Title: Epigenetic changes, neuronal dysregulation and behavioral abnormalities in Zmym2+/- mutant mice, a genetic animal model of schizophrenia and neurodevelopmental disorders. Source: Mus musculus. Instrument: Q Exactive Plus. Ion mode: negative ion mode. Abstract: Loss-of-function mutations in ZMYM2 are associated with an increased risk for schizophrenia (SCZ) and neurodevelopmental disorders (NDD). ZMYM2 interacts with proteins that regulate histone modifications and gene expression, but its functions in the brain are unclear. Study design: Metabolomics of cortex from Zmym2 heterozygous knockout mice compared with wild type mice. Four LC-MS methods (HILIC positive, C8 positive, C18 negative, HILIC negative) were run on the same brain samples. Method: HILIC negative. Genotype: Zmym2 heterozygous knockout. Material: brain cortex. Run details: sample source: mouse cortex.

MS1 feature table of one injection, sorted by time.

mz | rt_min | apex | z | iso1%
174.059 | 3.31 | 1.4e5 | - | -
156.944 | 3.31 | 5.5e5 | - | -
285.047 | 3.31 | 3.7e5 | - | -
188.971 | 3.31 | 2.4e5 | - | -
87.009 | 3.31 | 1.6e5 | - | -
199.171 | 3.32 | 4.0e5 | - | -
420.126 | 3.32 | 1.4e5 | - | -
170.044 | 3.32 | 1.4e5 | - | -
271.228 | 3.32 | 1.3e5 | - | -
170.960 | 3.32 | 1.2e5 | - | -
279.197 | 3.32 | 6.8e5 | 1 | 23
187.973 | 3.32 | 2.9e5 | - | -
292.892 | 3.32 | 2.9e5 | - | -
169.963 | 3.32 | 2.0e5 | - | -
136.937 | 3.32 | 1.5e5 | - | -
173.958 | 3.33 | 8.2e5 | 1 | 17
94.981 | 3.33 | 6.1e5 | - | -
209.067 | 3.33 | 1.3e5 | - | -
82.954 | 3.33 | 1.1e5 | - | -
130.051 | 3.33 | 1.4e6 | - | -
182.029 | 3.33 | 1.1e5 | - | -
325.033 | 3.34 | 1.5e5 | - | -
139.019 | 3.34 | 1.6e5 | - | -
73.029 | 3.35 | 2.6e5 | - | -
128.035 | 3.35 | 2.0e5 | - | -
161.082 | 3.35 | 2.0e5 | - | -
132.067 | 3.35 | 1.2e5 | - | -
76.970 | 3.36 | 9.0e5 | - | -
468.105 | 3.36 | 5.8e5 | - | -
123.057 | 3.36 | 1.3e5 | - | -
131.054 | 3.36 | 1.2e5 | - | -
561.126 | 3.36 | 1.5e5 | - | -
139.019 | 3.37 | 1.7e5 | - | -
378.104 | 3.37 | 1.4e5 | - | -
263.058 | 3.37 | 1.3e5 | - | -
155.002 | 3.37 | 1.2e5 | - | -
268.071 | 3.38 | 9.1e5 | - | -
349.077 | 3.38 | 8.5e5 | 1 | 18
122.976 | 3.38 | 3.0e5 | - | -
170.044 | 3.38 | 2.3e5 | - | -
